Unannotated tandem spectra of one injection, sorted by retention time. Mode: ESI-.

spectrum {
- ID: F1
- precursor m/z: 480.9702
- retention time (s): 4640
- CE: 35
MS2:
168.9745;39
185.1082;21
219.0884;23
260.3095;15
281.0000;69
331.0006;100
368.8665;13
386.2414;13
402.9651;16
413.3048;25
419.3744;24
421.2585;28
434.7386;23
435.4373;13
436.3859;21
441.0940;20
447.4646;31
463.3057;85
}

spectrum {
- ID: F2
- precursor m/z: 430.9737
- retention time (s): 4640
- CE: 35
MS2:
168.8939;40
187.1000;8
276.0892;10
281.0510;55
282.1477;9
316.9363;10
367.3676;10
369.6711;15
373.2974;15
383.2291;11
384.7057;30
386.6950;31
387.3541;29
411.2092;12
412.4172;100
413.3213;38
414.2054;13
415.1345;19
}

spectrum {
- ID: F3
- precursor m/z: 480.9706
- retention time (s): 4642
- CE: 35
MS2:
168.9909;28
281.0473;49
294.3211;16
330.9708;100
333.2389;20
355.3347;17
375.4605;15
397.6835;16
412.1240;18
421.1336;15
434.0916;33
435.1573;35
436.4795;27
437.2667;40
440.9984;31
451.2387;18
462.0617;43
463.3614;58
}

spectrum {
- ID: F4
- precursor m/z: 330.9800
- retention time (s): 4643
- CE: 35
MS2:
271.0080;5
285.2742;6
295.3603;4
312.3252;16
313.2713;100
}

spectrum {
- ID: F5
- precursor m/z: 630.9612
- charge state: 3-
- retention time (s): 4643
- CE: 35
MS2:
281.1722;99
289.1361;53
330.9673;56
369.1666;63
408.6612;21
431.0595;66
469.1741;44
526.7599;26
552.1255;21
564.9899;24
571.4489;59
585.2490;65
595.6531;22
598.9453;60
602.0621;27
611.1684;33
612.5540;20
613.4196;100
}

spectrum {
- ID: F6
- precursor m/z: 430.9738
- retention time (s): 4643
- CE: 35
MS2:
159.1039;19
186.9144;14
201.1425;19
218.9246;17
281.1449;67
323.2934;22
327.2931;15
339.2497;15
373.2786;19
373.9921;33
385.1594;37
387.2580;32
395.2972;82
397.4088;22
410.2012;59
412.2079;94
413.3643;100
414.9381;40
}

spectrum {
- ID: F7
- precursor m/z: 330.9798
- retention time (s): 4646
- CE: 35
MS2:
268.1665;5
285.0314;4
286.7155;5
313.3138;100
315.3401;4
}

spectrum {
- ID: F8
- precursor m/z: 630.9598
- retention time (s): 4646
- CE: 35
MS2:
281.1313;72
331.2101;72
367.2154;33
369.3935;27
381.1917;72
431.0083;63
453.3032;33
458.1584;41
558.9895;40
568.2878;40
585.2443;44
586.7203;30
587.5223;42
593.1073;29
594.7537;69
597.3297;40
608.3155;30
611.2309;100
}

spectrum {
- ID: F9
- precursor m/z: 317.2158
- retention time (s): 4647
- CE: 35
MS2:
299.2015;100
}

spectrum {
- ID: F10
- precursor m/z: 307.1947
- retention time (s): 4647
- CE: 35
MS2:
96.9608;100
163.0993;15
207.0962;7
209.0845;23
219.0438;8
239.0253;13
251.3083;10
261.2856;15
263.0035;76
277.0959;5
279.3369;14
287.1387;8
288.7554;5
291.2040;15
}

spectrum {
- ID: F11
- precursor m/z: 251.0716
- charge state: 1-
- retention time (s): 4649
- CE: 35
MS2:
171.0072;10
183.2247;14
193.9912;8
205.1320;7
207.0979;96
207.9726;55
209.2389;9
223.2028;100
232.9666;36
234.1918;9
235.2118;29
}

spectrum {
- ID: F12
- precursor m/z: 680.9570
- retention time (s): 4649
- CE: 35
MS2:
219.1319;41
281.0671;40
331.0488;85
381.0879;57
453.4886;35
481.0389;24
482.2476;36
490.2562;23
531.0592;25
590.2387;48
594.9924;41
617.2203;42
620.1215;22
622.5953;40
634.7370;100
642.2014;20
645.2513;36
661.0945;45
}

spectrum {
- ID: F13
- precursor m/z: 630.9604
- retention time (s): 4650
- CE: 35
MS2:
281.1128;62
305.2420;41
306.1553;36
307.2863;47
330.9285;35
381.1185;82
411.2162;37
483.3727;39
487.1558;35
491.3544;58
514.8680;49
565.3198;45
567.3386;94
568.9166;59
584.7236;82
586.2563;34
599.3817;54
612.2614;100
}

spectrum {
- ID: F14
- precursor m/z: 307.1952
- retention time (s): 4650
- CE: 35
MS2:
96.8974;100
181.1565;4
206.2167;6
209.1555;8
220.7578;6
227.1649;9
235.1831;5
239.2738;13
249.2526;11
251.2271;9
261.2430;15
263.2752;58
265.0332;5
279.2658;39
289.1866;52
}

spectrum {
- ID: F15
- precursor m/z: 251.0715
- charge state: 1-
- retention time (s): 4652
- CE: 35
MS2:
125.0217;5
173.9386;19
180.1137;5
180.9118;5
183.1445;10
192.1516;5
193.2455;9
206.0811;11
207.1541;95
208.2169;29
209.0411;61
222.2442;19
223.0523;100
223.8895;9
233.0610;38
235.0681;6
235.9630;12
}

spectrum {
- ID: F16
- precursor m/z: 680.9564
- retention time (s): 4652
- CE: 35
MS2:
281.3491;18
319.2015;25
332.3604;42
369.2514;26
380.9810;95
423.3223;38
431.2793;35
480.8571;23
491.7049;29
551.2025;19
596.7176;19
601.7280;24
630.9351;22
637.1248;23
643.9098;19
645.3015;40
662.4625;100
663.4739;64
}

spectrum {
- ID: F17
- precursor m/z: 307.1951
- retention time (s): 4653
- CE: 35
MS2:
96.9725;100
209.2010;6
245.0585;7
263.1461;64
279.1041;11
286.9256;5
289.2641;35
294.9393;5
}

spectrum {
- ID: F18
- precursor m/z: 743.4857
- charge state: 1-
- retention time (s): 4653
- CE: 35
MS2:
279.0995;4
507.2951;11
508.3552;17
509.2918;19
680.9580;100
}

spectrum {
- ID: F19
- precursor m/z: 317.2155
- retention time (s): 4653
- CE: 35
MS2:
299.2015;100
}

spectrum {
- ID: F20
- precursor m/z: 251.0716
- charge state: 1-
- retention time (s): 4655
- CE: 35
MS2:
81.1011;5
81.9941;5
144.8281;5
149.0087;6
189.1376;9
193.0562;5
193.9606;5
207.1401;100
208.1532;64
209.2172;40
215.0734;8
222.1971;7
223.0665;49
232.1474;21
233.0668;39
234.2263;17
}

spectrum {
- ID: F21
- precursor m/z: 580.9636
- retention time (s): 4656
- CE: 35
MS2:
259.1915;30
269.1403;26
281.0910;81
319.0173;41
331.0214;74
380.9457;100
399.3972;25
410.1579;19
435.2529;32
488.0786;21
521.3052;22
534.7819;30
536.2264;17
537.2033;24
544.4832;20
545.3078;20
561.6026;19
562.2935;61
}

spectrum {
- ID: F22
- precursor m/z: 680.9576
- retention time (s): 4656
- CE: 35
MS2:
279.2758;39
280.8407;82
319.0773;31
334.6549;24
380.9125;100
420.4581;21
423.3617;53
481.1730;22
565.9009;45
578.3353;23
590.7905;29
633.8141;63
636.8676;75
637.6389;29
645.1754;27
660.9662;24
662.3519;74
663.4655;59
}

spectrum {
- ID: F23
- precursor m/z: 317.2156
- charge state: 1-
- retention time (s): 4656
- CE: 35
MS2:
299.2401;100
}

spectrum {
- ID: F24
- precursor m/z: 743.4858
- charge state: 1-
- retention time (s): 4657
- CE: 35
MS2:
256.2762;7
507.2536;16
508.2906;25
509.3868;24
681.0166;100
}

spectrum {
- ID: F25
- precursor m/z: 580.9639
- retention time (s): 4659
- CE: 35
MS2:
266.9890;18
280.9089;51
319.0801;56
331.0063;71
381.0573;100
381.9417;18
413.1848;32
445.1238;21
493.5667;26
520.3463;18
521.5783;38
522.4414;24
534.6733;23
535.6022;31
536.4531;29
537.3426;25
562.3452;42
563.4557;70
}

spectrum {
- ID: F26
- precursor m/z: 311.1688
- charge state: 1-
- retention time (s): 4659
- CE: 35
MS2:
169.8955;7
182.9934;100
183.9820;20
197.0247;13
198.0396;18
225.2613;6
249.2129;9
252.9742;6
267.2246;33
292.6859;9
293.3067;35
295.2836;5
}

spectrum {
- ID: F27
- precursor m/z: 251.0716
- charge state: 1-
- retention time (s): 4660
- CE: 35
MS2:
181.0001;20
195.0783;46
196.2194;24
205.1273;12
207.1885;56
208.2563;100
209.8551;43
223.2357;95
224.1133;54
234.2870;47
236.0264;78
}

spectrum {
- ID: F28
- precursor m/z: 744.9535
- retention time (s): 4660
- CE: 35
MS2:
255.3071;5
256.2729;6
278.2682;6
279.3510;14
280.1834;9
507.3212;64
508.2493;100
509.3314;5
681.0549;73
698.6346;6
701.5105;7
}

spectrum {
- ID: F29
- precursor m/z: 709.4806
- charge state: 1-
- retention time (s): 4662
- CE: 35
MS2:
279.2574;100
280.2908;53
447.2545;17
448.1950;5
457.4112;5
664.3892;5
692.9114;5
}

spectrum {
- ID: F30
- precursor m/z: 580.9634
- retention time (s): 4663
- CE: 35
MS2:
221.8997;39
269.0934;65
281.0168;100
331.1393;52
359.0840;32
380.9770;62
417.2764;42
507.0057;26
509.2541;36
522.1464;31
534.2001;40
536.4230;77
543.2410;48
544.5298;28
547.7520;28
561.1572;43
562.3874;28
563.4084;27
}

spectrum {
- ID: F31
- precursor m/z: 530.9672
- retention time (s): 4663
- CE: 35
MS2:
213.0346;26
269.0213;46
276.9476;31
281.0773;84
331.0808;80
367.1427;25
381.0533;73
389.1672;29
434.2740;100
435.3879;33
468.2653;37
470.3269;27
471.3495;70
485.1317;26
486.3187;34
487.2066;55
494.6626;38
495.2832;41
}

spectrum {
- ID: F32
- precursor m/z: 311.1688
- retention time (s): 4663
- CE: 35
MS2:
182.9334;100
184.0107;22
197.0537;13
198.0064;15
225.1653;7
240.1922;5
247.0447;4
249.1721;12
251.1866;6
267.2065;19
290.9792;4
293.2082;46
}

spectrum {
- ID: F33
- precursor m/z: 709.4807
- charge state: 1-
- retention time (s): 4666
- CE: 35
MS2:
279.3115;100
280.2566;33
447.2537;15
448.3727;8
}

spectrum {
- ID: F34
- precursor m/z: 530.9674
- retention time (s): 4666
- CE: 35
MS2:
219.1405;41
269.0382;28
281.1463;100
282.0966;23
331.0997;77
372.8354;21
380.9973;72
463.3620;25
471.3379;42
484.6891;84
485.9056;36
487.5389;21
492.2894;24
499.2228;27
511.2189;45
512.4362;87
513.2632;60
521.1977;22
}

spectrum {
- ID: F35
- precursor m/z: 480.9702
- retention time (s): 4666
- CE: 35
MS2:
164.8231;8
169.1259;26
218.9748;10
230.9787;15
244.9464;19
281.1093;38
331.1096;62
370.2876;8
396.9247;8
401.1264;9
409.2171;19
433.8282;7
435.1571;31
441.0412;9
462.3887;17
463.3277;100
464.2731;8
466.3264;8
}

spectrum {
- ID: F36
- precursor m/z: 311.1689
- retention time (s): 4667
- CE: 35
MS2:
182.9851;100
184.0962;18
197.0495;17
198.0378;19
247.3022;9
249.2336;7
267.0973;24
275.3220;5
293.2292;44
}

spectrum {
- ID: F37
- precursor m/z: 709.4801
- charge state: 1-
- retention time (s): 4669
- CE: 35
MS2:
279.2480;100
280.3242;60
447.3845;14
448.1791;6
}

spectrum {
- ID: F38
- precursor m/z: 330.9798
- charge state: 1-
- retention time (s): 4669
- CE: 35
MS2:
271.1148;5
312.0935;12
313.3423;100
}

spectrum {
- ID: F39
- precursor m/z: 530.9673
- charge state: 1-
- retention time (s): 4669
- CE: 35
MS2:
218.9034;23
269.0726;16
281.1458;67
331.0274;71
352.2277;12
381.1547;28
391.4065;19
434.1685;39
457.3178;11
471.4788;15
484.9512;100
487.9211;13
493.7073;54
494.9866;38
511.0972;24
512.2529;71
513.3040;69
515.6854;15
}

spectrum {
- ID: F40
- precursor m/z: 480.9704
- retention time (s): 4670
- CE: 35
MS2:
159.8593;18
168.9651;21
244.9985;12
251.2256;11
278.1928;10
280.9933;100
331.1334;64
401.3637;17
412.4587;17
415.1130;19
419.4450;20
421.2750;17
434.3499;13
435.3522;50
437.2912;67
439.3811;14
445.3670;14
462.5389;81
}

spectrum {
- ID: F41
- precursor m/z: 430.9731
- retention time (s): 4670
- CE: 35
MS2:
168.8224;23
206.0700;16
230.9846;30
280.9710;78
289.6830;17
307.1530;22
311.2193;16
340.2392;19
343.1418;38
366.7744;18
384.3521;19
384.9575;22
386.8206;70
397.6555;27
412.3741;60
413.4915;82
414.9528;100
415.7238;22
}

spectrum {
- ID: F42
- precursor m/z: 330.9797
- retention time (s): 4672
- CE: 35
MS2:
243.1112;4
269.0827;5
285.1105;5
288.9907;5
313.3131;100
315.2322;9
}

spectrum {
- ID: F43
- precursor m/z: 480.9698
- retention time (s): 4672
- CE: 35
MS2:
218.9840;35
231.0425;10
268.9858;10
280.9032;100
315.3630;12
330.9104;19
345.1436;16
389.2681;7
400.4835;20
403.7725;8
412.3466;7
419.3283;20
421.0165;16
423.3941;11
434.2826;11
437.2597;35
462.4175;65
463.3789;66
}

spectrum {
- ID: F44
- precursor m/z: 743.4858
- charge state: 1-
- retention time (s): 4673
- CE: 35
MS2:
507.2988;12
508.2693;22
509.3708;18
680.9348;100
}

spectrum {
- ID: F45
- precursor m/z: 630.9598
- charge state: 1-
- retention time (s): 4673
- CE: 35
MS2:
231.2048;21
280.9797;64
318.1741;24
331.0646;26
385.0280;18
431.1595;100
440.9841;14
463.2376;14
487.2369;19
493.9634;22
506.9790;87
529.2403;18
551.6833;30
582.8216;42
584.2264;24
584.9420;22
586.7974;31
613.0727;45
}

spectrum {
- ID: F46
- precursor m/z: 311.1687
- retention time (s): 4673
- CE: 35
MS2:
183.0423;100
183.9860;22
196.9169;15
198.0500;16
225.0886;8
247.1846;8
249.0633;11
253.0209;7
267.2776;18
283.1959;6
293.2362;51
}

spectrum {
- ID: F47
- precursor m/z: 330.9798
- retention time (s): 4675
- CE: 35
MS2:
267.0718;7
285.1590;5
287.1267;6
312.2287;10
313.2639;100
}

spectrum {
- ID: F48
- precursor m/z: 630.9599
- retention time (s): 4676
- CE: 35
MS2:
269.1646;42
281.2565;31
285.2975;28
313.1035;44
331.0794;100
381.0825;56
431.1973;78
434.4718;43
487.1827;70
538.5734;75
555.5858;30
570.3796;32
584.7605;67
585.4217;75
592.4173;36
594.4589;35
607.9794;56
612.8112;45
}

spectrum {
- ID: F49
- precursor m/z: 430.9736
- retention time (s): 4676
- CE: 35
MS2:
167.9616;10
169.0294;59
219.1216;22
225.2009;13
230.9410;40
270.7834;13
281.0527;64
318.8779;23
337.1718;25
344.0789;15
370.9755;11
373.3736;15
385.2010;24
386.3424;46
395.2525;42
412.3462;100
413.3231;94
414.4187;33
}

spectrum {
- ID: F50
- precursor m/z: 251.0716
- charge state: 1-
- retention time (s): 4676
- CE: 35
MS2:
154.1217;48
164.8022;46
168.0047;18
180.9886;14
194.1470;27
208.2633;15
209.2417;100
210.2665;26
214.9801;48
223.1932;20
223.9207;13
232.9873;40
234.1412;25
234.9669;11
}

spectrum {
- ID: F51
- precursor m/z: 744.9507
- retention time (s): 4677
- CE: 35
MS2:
255.2788;10
256.2402;5
277.3088;6
278.3079;4
279.2810;11
280.2446;5
507.2873;54
508.2410;100
509.2739;6
681.0502;54
}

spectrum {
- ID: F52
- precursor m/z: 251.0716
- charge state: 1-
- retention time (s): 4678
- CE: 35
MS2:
79.0761;20
127.0925;12
148.9527;18
162.0424;17
165.1637;8
178.0889;12
180.1083;26
193.2024;17
193.8604;12
205.0954;11
214.9924;12
222.2661;90
223.0525;100
231.0391;15
233.2242;54
235.2181;51
}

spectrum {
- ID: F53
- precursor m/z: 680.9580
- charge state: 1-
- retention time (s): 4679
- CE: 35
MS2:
218.9389;43
269.1641;23
275.2421;20
281.1710;81
331.0178;68
368.9337;34
417.2814;29
455.3443;19
545.6403;27
564.2059;23
577.3029;43
617.6309;19
621.6927;34
634.1686;48
637.5569;27
643.0599;24
644.1780;28
660.9243;100
}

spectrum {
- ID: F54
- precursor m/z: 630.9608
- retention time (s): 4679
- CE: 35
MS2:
248.2231;16
331.0420;49
356.2108;13
358.8693;19
399.2074;17
407.4104;11
432.3920;34
510.2171;13
518.6506;13
525.1221;12
527.0568;16
570.0302;16
584.6459;52
586.5710;12
590.9147;23
612.7235;100
613.3504;17
621.6925;23
}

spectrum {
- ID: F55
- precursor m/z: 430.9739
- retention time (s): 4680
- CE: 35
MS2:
168.9291;59
230.9890;72
280.0806;14
280.9786;46
323.1933;17
339.3518;19
343.8822;13
345.1076;13
371.4322;13
374.2945;22
385.2194;46
386.2504;47
387.1681;73
411.2042;28
412.3926;100
413.3069;55
415.1785;16
419.9936;25
}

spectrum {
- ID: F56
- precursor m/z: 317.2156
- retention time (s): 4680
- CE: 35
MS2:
299.2781;100
}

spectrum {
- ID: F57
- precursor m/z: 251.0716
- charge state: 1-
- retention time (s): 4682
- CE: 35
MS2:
97.0612;5
111.0070;5
149.0129;9
149.9263;7
194.0541;26
207.2063;100
207.9819;27
209.1517;29
222.1121;37
223.0311;68
233.1701;28
234.2585;5
234.9656;7
}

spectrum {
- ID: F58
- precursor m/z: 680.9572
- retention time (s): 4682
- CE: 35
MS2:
280.8561;29
350.3162;44
430.9217;36
435.7451;84
464.3358;27
481.0575;73
570.0610;24
584.5132;33
600.2211;36
609.4387;36
615.0095;31
630.7755;32
633.9551;100
635.4930;94
642.4379;25
657.4861;26
662.4186;33
663.2167;91
}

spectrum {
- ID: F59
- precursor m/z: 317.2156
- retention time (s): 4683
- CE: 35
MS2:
299.2497;100
}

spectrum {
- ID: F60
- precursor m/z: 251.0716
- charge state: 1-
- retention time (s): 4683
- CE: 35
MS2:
139.9591;64
169.0871;25
195.1237;62
207.1721;44
207.9834;100
208.8127;46
223.2278;82
224.1813;77
225.2524;27
234.0109;50
237.1349;22
239.8837;52
}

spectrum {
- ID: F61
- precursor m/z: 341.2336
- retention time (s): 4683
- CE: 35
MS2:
279.3262;34
295.3643;13
297.1506;18
305.3392;13
323.2343;100
325.3072;16
}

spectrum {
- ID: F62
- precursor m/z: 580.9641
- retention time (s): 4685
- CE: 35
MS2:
219.1285;42
269.0340;42
281.0093;81
319.2150;81
330.9836;50
381.0448;64
420.2452;26
430.7380;50
448.0306;20
477.2297;23
484.1188;24
492.1750;29
535.4199;41
536.3851;23
537.4098;94
541.1885;22
545.2659;50
563.4862;100
}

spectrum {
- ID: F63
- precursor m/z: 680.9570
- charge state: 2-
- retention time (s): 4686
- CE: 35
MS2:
241.2725;36
278.2592;44
281.2224;99
319.0361;38
331.2032;100
380.8922;51
419.2213;43
481.1852;32
504.4685;49
595.0885;32
637.7120;56
640.8217;72
660.3672;71
661.0741;62
662.6412;88
663.4045;90
667.2245;41
673.9264;59
}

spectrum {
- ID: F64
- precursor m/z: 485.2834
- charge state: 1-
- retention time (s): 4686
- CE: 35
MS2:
213.0107;9
280.2675;54
281.1417;11
372.3834;8
413.0792;16
421.3281;49
422.4443;26
428.4254;29
429.2683;68
430.2566;13
439.0369;11
441.3156;12
449.3633;7
465.1666;7
467.1983;51
469.1859;100
470.4465;79
471.3462;7
}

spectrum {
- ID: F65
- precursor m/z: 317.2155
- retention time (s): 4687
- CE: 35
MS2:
299.2206;100
}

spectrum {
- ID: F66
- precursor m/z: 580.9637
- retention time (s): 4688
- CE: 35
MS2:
281.0325;93
296.2462;27
318.8887;34
330.9922;78
351.3552;31
381.1006;48
484.0998;100
517.2321;27
518.5434;35
519.3655;18
520.7747;39
521.5716;28
523.6166;19
537.4517;49
543.1284;24
544.3696;35
562.5421;20
571.0302;20
}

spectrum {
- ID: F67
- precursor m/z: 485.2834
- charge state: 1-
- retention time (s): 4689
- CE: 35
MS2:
280.1848;43
281.2552;12
327.3827;6
413.3747;11
421.3364;39
427.2737;11
428.3018;34
429.3878;33
430.3365;5
467.4498;14
469.2365;100
470.4128;49
}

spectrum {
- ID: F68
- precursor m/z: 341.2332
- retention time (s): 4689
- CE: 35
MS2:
279.2422;30
295.2552;11
297.2866;9
305.2611;16
323.2019;100
325.3255;17
}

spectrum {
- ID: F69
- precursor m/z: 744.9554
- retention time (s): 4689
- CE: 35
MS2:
255.2942;6
256.2917;6
278.2128;4
279.2763;17
280.2752;14
507.2310;76
508.2487;100
509.4976;7
681.0590;60
}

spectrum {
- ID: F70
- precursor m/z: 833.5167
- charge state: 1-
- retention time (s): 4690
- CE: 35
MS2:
240.9442;24
255.2552;25
315.0347;9
391.3831;64
503.4966;12
547.9666;8
553.3873;48
577.4547;8
591.9929;10
767.1996;20
769.2588;34
773.2795;9
787.4248;71
788.7894;33
797.4098;100
801.2396;7
812.9615;11
816.7684;8
}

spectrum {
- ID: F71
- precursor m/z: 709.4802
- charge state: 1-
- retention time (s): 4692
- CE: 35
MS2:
279.2658;100
447.3569;9
448.3908;4
}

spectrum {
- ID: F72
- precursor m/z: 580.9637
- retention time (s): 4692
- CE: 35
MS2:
269.0223;29
281.0417;76
319.1274;15
331.0263;42
380.8975;23
430.8481;15
454.0866;12
476.8464;17
484.0937;24
501.3615;13
512.3567;15
535.1321;17
537.4378;13
539.2241;17
543.0849;14
544.7716;22
559.1348;21
563.3516;100
}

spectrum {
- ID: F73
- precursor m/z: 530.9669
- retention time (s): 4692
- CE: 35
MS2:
218.9982;15
269.0752;31
281.1112;88
331.0597;100
381.2313;26
388.2360;17
416.4566;15
426.7128;14
479.2755;30
485.2382;35
486.6848;33
494.1857;15
495.2375;54
496.1061;21
512.4908;48
513.2768;14
514.9662;16
519.2804;19
}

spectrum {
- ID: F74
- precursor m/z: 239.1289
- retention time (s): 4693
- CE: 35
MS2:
195.1952;100
}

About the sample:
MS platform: LTQ-FT (Thermo Fisher Scientific)
Sample: a blank or control run
Study: LC-MS analysis of parsley
